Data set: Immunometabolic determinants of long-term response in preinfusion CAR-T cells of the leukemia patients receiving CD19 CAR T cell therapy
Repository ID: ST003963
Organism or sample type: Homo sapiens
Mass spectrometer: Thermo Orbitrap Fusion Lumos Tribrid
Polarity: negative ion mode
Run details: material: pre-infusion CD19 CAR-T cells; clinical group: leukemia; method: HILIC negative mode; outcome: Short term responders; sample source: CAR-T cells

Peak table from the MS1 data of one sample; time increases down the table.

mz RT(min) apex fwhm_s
194.9061 5.69 3.3e5 5
89.0244 5.71 1.6e6 4
255.8221 5.72 1.3e6 6
257.8191 5.72 1.3e6 6
263.9497 5.72 4.8e5 5
259.8160 5.72 4.1e5 6
223.0288 5.74 3.4e5 6
89.0244 5.75 3.4e6 3
119.0350 5.76 5.0e5 12
119.0170 5.77 8.4e5 15
89.0244 5.77 5.0e6 8
208.9343 5.80 1.8e6 7
210.9313 5.80 7.8e5 7
117.0194 5.84 1.1e6 9
189.0340 5.84 3.8e5 6
257.8190 5.85 3.5e5 3
255.8221 5.85 3.4e5 3
160.8421 5.93 1.2e6 2
162.8391 5.93 1.1e6 3
286.9118 5.95 6.7e5 22
116.9285 5.96 1.4e6 27
128.0353 5.96 3.6e5 6
202.0895 5.98 3.8e5 11
89.0244 6.00 4.5e6 13
164.0718 6.02 4.9e5 8
263.9496 6.02 4.2e5 17
72.9931 6.02 3.2e5 42
223.0335 6.03 8.1e5 10
119.0170 6.04 7.3e5 20
88.0040 6.04 5.0e5 5
165.0750 6.05 3.6e7 8
287.9940 6.05 4.3e6 13
148.0485 6.05 1.5e6 8
194.9060 6.05 3.2e5 25
247.0779 6.06 2.2e6 10
353.1391 6.06 7.4e5 8
119.0350 6.06 6.0e5 30
112.9993 6.06 5.2e5 6
88.0040 6.07 4.9e5 14
158.9391 6.07 7.0e5 21
165.0827 6.07 3.4e5 8
85.0043 6.08 8.4e5 14
202.0900 6.09 4.8e5 13
89.0244 6.14 1.7e6 14
128.0353 6.14 4.0e5 12
165.0339 6.15 3.6e5 6
232.9245 6.20 9.1e5 25
146.9659 6.21 1.5e6 14
172.9578 6.23 8.9e5 17
142.0203 6.26 3.4e5 16
128.0353 6.26 3.3e5 9
225.0294 6.28 7.6e5 3
309.0421 6.29 2.6e6 3
206.0217 6.29 1.4e6 4
121.0483 6.29 8.1e5 7
453.0761 6.29 4.5e5 3
287.0601 6.30 1.8e6 4
203.0472 6.30 4.5e5 6
409.1121 6.30 3.8e5 3
265.0780 6.31 5.8e6 5
121.0445 6.32 1.1e8 5
77.0547 6.32 1.2e7 5
102.0277 6.32 2.3e6 5
153.0751 6.32 3.5e5 2
120.0385 6.33 2.1e6 5
317.0865 6.33 1.8e6 5
339.0685 6.33 1.6e6 6
86.0514 6.33 9.5e5 2
201.9982 6.33 5.2e5 7
290.0038 6.33 4.3e5 6
483.1024 6.33 4.2e5 4
88.0671 6.34 3.5e6 4
295.1045 6.34 1.8e6 4
151.0708 6.35 7.4e7 4
106.0777 6.35 4.2e6 4
150.0677 6.35 3.3e6 4
202.0644 6.35 4.8e5 10
77.0547 6.36 6.3e6 2
173.0527 6.36 3.5e6 5
347.1128 6.36 1.6e6 4
325.1308 6.36 8.7e5 4
88.0041 6.36 4.7e5 9
513.1286 6.36 3.4e5 4
369.0946 6.37 2.2e6 5
123.0487 6.37 5.9e5 2
202.0901 6.37 5.6e5 11
202.0932 6.37 3.8e5 9
303.1236 6.37 3.6e5 5
255.0557 6.39 9.1e5 6
217.0482 6.40 3.1e6 9
219.0453 6.40 1.0e6 9
244.0673 6.40 4.9e5 10
141.0169 6.41 9.7e6 11
223.0198 6.42 3.8e5 7
146.9660 6.46 7.6e5 5
116.9286 6.46 6.5e5 6
119.0170 6.46 6.1e5 4
208.9343 6.46 5.0e5 7
232.9245 6.47 6.8e5 6
268.0801 6.47 5.1e5 6
